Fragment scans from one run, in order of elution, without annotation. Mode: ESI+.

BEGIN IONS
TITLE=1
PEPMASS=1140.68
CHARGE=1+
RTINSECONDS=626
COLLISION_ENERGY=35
1010.67 2
1081.63 100
1082.65 51
1083.64 29
1084.75 5
1112.63 2
1121.68 35
1122.70 24
1123.73 11
1124.81 5
END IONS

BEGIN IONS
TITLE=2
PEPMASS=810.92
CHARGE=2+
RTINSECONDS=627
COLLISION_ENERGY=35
308.20 3
421.38 3
439.33 3
456.32 4
538.34 3
555.35 3
609.49 2
611.65 3
666.17 27
667.07 6
679.96 68
680.59 38
681.68 4
722.69 25
723.52 6
727.70 11
736.39 100
737.16 67
738.01 9
779.88 3
788.14 24
789.20 9
793.43 13
794.42 4
994.51 6
995.55 3
1065.59 14
1066.53 8
1164.63 39
1165.65 17
1166.63 7
1221.59 15
1222.70 7
1223.77 3
1224.70 2
1358.78 3
END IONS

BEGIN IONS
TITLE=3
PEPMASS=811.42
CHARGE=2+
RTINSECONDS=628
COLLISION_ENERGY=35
308.15 3
439.27 2
456.23 2
609.38 3
626.50 2
666.12 24
667.13 2
671.02 4
680.11 64
680.93 9
681.67 2
722.65 17
723.74 4
727.71 6
728.52 2
736.60 100
737.47 23
738.18 3
787.85 13
788.60 13
793.07 5
793.93 2
795.04 4
994.53 5
995.42 3
1065.60 8
1066.57 2
1164.56 21
1165.58 14
1166.64 5
1167.50 3
1221.67 10
1222.74 5
1223.67 3
END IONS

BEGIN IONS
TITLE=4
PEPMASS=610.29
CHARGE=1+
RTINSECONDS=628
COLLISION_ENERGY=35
195.11 15
224.22 2
236.23 8
336.26 3
365.27 13
366.34 4
368.22 10
395.38 4
397.20 96
398.27 25
399.26 2
404.22 2
434.34 4
436.18 16
437.22 4
448.30 100
449.29 26
450.34 4
576.73 3
577.36 23
578.34 7
591.29 2
592.18 3
593.15 3
END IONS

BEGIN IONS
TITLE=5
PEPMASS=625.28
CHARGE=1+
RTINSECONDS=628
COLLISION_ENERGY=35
195.09 3
217.42 3
354.35 3
355.27 2
363.48 3
381.36 10
395.28 17
396.23 5
411.26 6
412.43 2
413.36 55
414.43 11
593.16 16
594.29 7
597.37 2
607.32 100
608.38 45
END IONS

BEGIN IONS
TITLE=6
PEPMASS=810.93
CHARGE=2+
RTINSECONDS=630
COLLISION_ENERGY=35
308.34 5
364.57 3
439.16 4
456.40 3
538.31 5
609.28 2
626.53 3
665.89 19
666.70 19
671.30 5
679.82 69
680.53 54
681.36 8
722.44 22
723.15 9
723.95 3
727.61 6
728.45 5
736.38 100
737.07 83
737.99 6
788.10 19
789.09 5
792.87 7
793.82 13
794.52 4
994.59 7
995.67 4
1065.47 13
1066.41 8
1164.61 36
1165.55 18
1166.53 7
1221.58 16
1222.63 8
1223.70 2
END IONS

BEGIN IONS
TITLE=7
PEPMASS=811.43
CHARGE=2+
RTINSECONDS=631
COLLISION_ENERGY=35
308.30 3
533.92 2
666.07 11
671.61 2
680.11 46
681.06 13
722.80 14
727.83 5
736.64 100
737.58 15
787.82 8
788.55 8
789.55 2
793.29 7
793.96 2
994.44 5
995.52 2
1065.54 8
1066.62 4
1067.59 2
1164.62 17
1165.66 8
1166.69 5
1221.67 6
1222.66 6
END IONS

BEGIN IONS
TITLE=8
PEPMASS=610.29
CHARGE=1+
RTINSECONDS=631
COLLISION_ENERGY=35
174.20 3
195.12 18
196.21 3
224.32 3
236.21 9
337.30 3
348.19 2
365.34 13
366.38 5
367.25 2
368.26 10
369.15 2
395.19 5
396.42 6
397.29 99
398.31 26
399.27 4
434.17 3
436.25 15
448.28 100
449.27 23
450.28 4
560.30 2
577.33 26
578.43 8
591.31 2
592.31 4
593.35 3
END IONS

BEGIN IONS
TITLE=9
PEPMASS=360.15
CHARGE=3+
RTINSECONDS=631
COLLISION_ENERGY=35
127.05 2
145.14 5
162.92 3
180.11 5
198.12 5
258.83 3
276.86 6
288.98 16
306.34 3
306.98 10
324.86 100
325.96 2
342.19 12
343.01 40
END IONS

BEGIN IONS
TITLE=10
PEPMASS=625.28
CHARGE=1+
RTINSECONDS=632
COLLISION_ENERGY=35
195.14 5
336.52 2
363.47 2
380.53 2
381.38 11
395.37 17
396.45 5
411.28 8
413.34 51
414.39 8
436.31 2
593.36 16
594.32 10
607.32 100
608.42 26
609.47 2
END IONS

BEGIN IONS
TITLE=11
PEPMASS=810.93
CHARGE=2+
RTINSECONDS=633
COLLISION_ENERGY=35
308.26 6
439.28 3
456.29 3
538.32 2
555.24 4
666.10 21
667.04 6
671.26 3
679.82 38
680.55 61
681.40 9
714.05 3
722.58 24
723.43 7
728.43 4
729.21 3
736.39 93
737.11 100
738.44 3
779.93 2
788.19 19
788.99 9
793.27 15
793.94 3
794.68 4
994.48 6
1065.52 17
1066.61 6
1136.65 2
1164.54 28
1165.53 20
1166.57 5
1182.83 2
1221.58 18
1222.50 5
1223.74 3
END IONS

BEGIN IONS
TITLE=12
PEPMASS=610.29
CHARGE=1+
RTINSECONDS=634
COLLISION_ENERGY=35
174.30 3
192.15 2
195.19 15
236.28 9
348.34 3
365.25 13
366.38 5
368.18 9
369.25 3
395.35 3
396.26 8
397.26 100
398.33 22
399.38 3
434.36 3
436.19 13
437.26 5
448.30 96
449.28 26
450.22 3
577.32 27
578.34 8
591.21 3
592.31 3
END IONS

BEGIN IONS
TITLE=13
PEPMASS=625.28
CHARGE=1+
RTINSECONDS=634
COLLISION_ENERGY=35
195.12 4
322.38 4
363.40 2
381.43 5
395.35 16
396.35 3
411.20 7
413.24 55
414.44 14
448.37 4
450.28 3
593.37 16
594.42 4
607.27 100
608.35 37
609.39 2
END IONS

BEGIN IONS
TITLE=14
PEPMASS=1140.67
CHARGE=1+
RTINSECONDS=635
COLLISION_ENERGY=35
914.35 2
997.72 2
1010.49 8
1053.67 6
1054.66 3
1081.63 100
1082.69 67
1083.66 21
1084.71 6
1111.56 3
1121.71 34
1122.68 28
1123.64 6
1124.79 3
END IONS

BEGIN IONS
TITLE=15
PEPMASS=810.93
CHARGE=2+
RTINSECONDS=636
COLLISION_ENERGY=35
308.31 3
421.35 2
666.09 18
667.11 5
671.72 2
679.90 39
680.74 32
722.60 16
723.72 3
727.63 2
728.52 2
736.58 100
737.51 23
738.35 3
788.12 16
789.05 2
793.19 9
793.95 5
994.55 5
995.55 2
1065.54 7
1066.60 6
1164.63 21
1165.57 10
1166.61 3
1221.64 9
1222.56 6
1358.57 2
END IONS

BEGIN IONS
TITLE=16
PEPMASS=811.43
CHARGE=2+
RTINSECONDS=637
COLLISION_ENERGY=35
308.24 5
456.31 2
538.52 3
666.11 31
666.92 7
671.62 2
680.10 100
681.17 20
682.28 3
691.87 2
722.65 27
723.42 7
727.72 10
728.50 3
736.37 95
737.14 95
738.07 10
780.39 3
788.16 34
789.28 5
793.14 11
794.14 8
795.45 4
994.42 6
995.55 5
1065.53 10
1066.49 9
1067.72 2
1164.63 29
1165.59 18
1166.57 6
1167.60 2
1221.57 11
1222.64 12
1223.72 4
1358.54 2
END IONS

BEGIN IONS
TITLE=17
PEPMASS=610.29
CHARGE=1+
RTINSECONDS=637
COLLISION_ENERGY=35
173.95 2
192.26 2
195.19 16
224.26 2
236.19 9
337.27 3
365.29 14
366.32 6
367.45 2
368.22 12
369.29 3
395.25 3
396.27 5
397.30 99
398.29 25
399.37 5
413.38 2
436.14 12
437.15 3
448.29 100
449.28 27
450.33 4
577.29 26
578.36 8
579.30 2
591.26 2
592.25 3
593.37 2
END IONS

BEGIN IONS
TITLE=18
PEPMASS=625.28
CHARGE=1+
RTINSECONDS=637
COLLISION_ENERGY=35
195.16 7
322.23 3
324.23 4
350.50 3
354.22 3
381.33 7
382.27 4
395.36 24
396.34 3
411.44 10
413.25 60
414.33 15
422.10 2
448.34 3
450.22 4
575.76 2
591.52 3
593.43 19
594.29 6
607.36 100
608.37 35
609.25 4
END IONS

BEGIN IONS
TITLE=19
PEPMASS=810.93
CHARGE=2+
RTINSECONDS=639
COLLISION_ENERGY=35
308.32 2
421.32 2
666.02 15
666.91 3
679.79 34
680.53 30
681.54 2
722.69 16
723.66 2
727.62 8
728.51 2
736.66 100
737.84 18
788.13 17
788.89 3
789.51 2
792.87 3
793.64 5
994.62 5
995.60 2
1065.53 10
1066.56 5
1164.59 14
1165.55 13
1166.59 3
1221.67 8
1222.64 5
1223.64 3
END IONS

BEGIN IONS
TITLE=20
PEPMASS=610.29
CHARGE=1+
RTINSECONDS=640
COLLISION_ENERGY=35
174.26 4
192.24 2
195.21 15
196.11 2
224.11 2
236.29 9
336.34 3
365.29 15
366.34 5
368.24 11
381.32 2
395.36 2
396.56 11
397.30 95
398.35 23
399.46 4
413.24 2
434.33 4
436.28 14
437.25 2
448.29 100
449.28 22
450.33 4
577.37 24
578.34 6
591.28 2
592.26 2
593.25 3
END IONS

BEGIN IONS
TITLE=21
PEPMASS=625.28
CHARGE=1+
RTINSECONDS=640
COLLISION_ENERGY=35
195.09 3
353.52 4
381.28 8
395.39 18
396.23 3
411.40 6
413.31 66
414.39 13
448.39 2
593.24 10
594.42 8
607.32 100
608.46 40
609.49 5
END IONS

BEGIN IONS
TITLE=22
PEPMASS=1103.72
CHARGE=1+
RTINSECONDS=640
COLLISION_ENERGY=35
339.39 3
357.38 5
380.97 2
391.25 4
485.43 19
486.29 13
487.30 7
488.40 2
504.32 6
536.42 3
567.24 3
607.35 17
608.54 6
632.48 9
647.39 26
648.34 8
649.37 2
665.29 100
666.35 50
667.39 6
745.36 5
833.74 4
834.49 7
875.54 3
891.29 7
892.39 15
893.41 6
894.46 2
1043.49 44
1044.63 25
1045.69 12
1073.47 2
1083.70 17
1084.68 16
1085.61 5
END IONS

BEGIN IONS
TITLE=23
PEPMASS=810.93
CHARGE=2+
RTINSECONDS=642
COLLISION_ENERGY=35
308.30 4
421.35 3
456.20 3
538.51 3
657.77 2
666.09 30
667.06 8
679.87 54
680.64 58
683.27 3
722.72 33
723.67 4
727.78 12
728.42 2
736.36 93
737.11 100
788.17 27
789.14 7
793.21 12
794.10 5
994.55 9
995.54 3
1065.52 12
1066.57 8
1164.59 29
1165.57 17
1166.65 6
1167.63 2
1221.57 14
1222.63 8
1223.74 4
1224.52 2
END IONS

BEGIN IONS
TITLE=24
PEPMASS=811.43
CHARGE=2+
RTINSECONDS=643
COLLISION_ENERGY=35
308.23 3
439.15 2
538.52 2
665.90 13
666.70 9
679.86 36
680.58 33
681.55 4
722.35 9
723.05 9
727.67 5
728.51 4
736.66 100
737.61 26
787.86 11
788.60 8
789.43 2
793.12 9
794.01 4
994.50 5
995.52 2
1065.52 9
1066.61 6
1164.59 18
1165.57 11
1166.61 4
1221.64 8
1222.62 6
END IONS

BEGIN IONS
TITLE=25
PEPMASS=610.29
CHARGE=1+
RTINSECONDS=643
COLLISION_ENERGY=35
192.26 2
195.06 13
196.12 2
224.17 2
236.24 8
365.35 13
366.29 6
368.15 9
369.27 4
395.46 3
397.19 100
398.25 25
399.27 3
413.36 2
434.22 3
436.18 10
437.32 3
448.30 92
449.25 23
450.35 5
560.39 2
577.30 22
578.32 7
592.30 3
593.42 2
END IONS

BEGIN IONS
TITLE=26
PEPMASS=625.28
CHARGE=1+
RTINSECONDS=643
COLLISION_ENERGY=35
195.16 5
349.25 2
381.35 5
382.21 4
395.32 15
411.43 8
413.23 54
414.41 11
591.37 2
593.42 13
594.36 6
607.35 100
608.32 30
609.32 4
END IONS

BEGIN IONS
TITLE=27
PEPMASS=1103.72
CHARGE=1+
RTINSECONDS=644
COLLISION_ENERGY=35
339.28 5
372.35 3
391.35 4
485.39 17
486.39 10
504.25 6
505.41 3
514.32 6
536.29 4
566.51 2
607.35 11
608.34 3
632.36 5
647.34 23
648.40 10
665.32 100
666.35 36
667.36 9
731.50 3
745.41 3
746.35 3
833.51 3
834.22 3
835.11 5
859.39 5
891.43 5
892.56 13
893.44 9
988.18 4
989.76 3
1043.46 24
1044.49 21
1045.45 4
1083.82 17
1084.79 12
1085.61 4
END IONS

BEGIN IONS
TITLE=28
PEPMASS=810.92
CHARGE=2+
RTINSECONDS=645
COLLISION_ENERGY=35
308.30 4
538.34 2
609.49 2
665.84 12
666.59 8
679.82 42
680.60 35
681.47 5
722.43 5
723.05 10
727.71 7
728.85 2
736.66 100
737.59 21
780.55 2
788.06 17
789.09 3
792.91 3
793.63 9
994.52 7
995.54 2
1065.47 7
1066.52 4
1067.77 2
1164.50 16
1165.63 20
1166.76 3
1221.61 11
1222.55 6
1223.57 2
END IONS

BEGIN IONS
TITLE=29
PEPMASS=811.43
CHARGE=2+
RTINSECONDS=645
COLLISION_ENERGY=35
308.24 2
439.31 3
456.26 3
666.12 16
667.12 5
671.47 3
680.10 67
681.15 15
722.56 16
723.40 7
727.74 8
736.62 100
737.50 25
780.28 2
788.10 16
788.88 4
789.53 2
793.14 10
793.98 7
994.44 7
1065.06 3
1065.66 6
1066.60 5
1164.58 22
1165.61 10
1166.58 6
1221.56 7
1222.59 3
1223.64 3
END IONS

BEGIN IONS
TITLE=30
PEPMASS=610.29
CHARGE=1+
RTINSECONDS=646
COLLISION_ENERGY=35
174.13 4
195.18 17
224.23 3
236.16 8
336.28 3
337.22 2
365.18 14
366.33 5
368.28 10
395.39 3
397.20 100
398.25 26
399.37 3
434.28 3
436.29 12
437.32 2
448.29 96
449.29 23
450.34 3
577.36 23
578.39 9
591.55 2
592.40 2
END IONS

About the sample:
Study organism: Glycine max
MS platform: LTQ-FT (Thermo Fisher Scientific)
Sample: tissue: green seed; organism: Glycine max; cultivar: Tanbakuro
Study: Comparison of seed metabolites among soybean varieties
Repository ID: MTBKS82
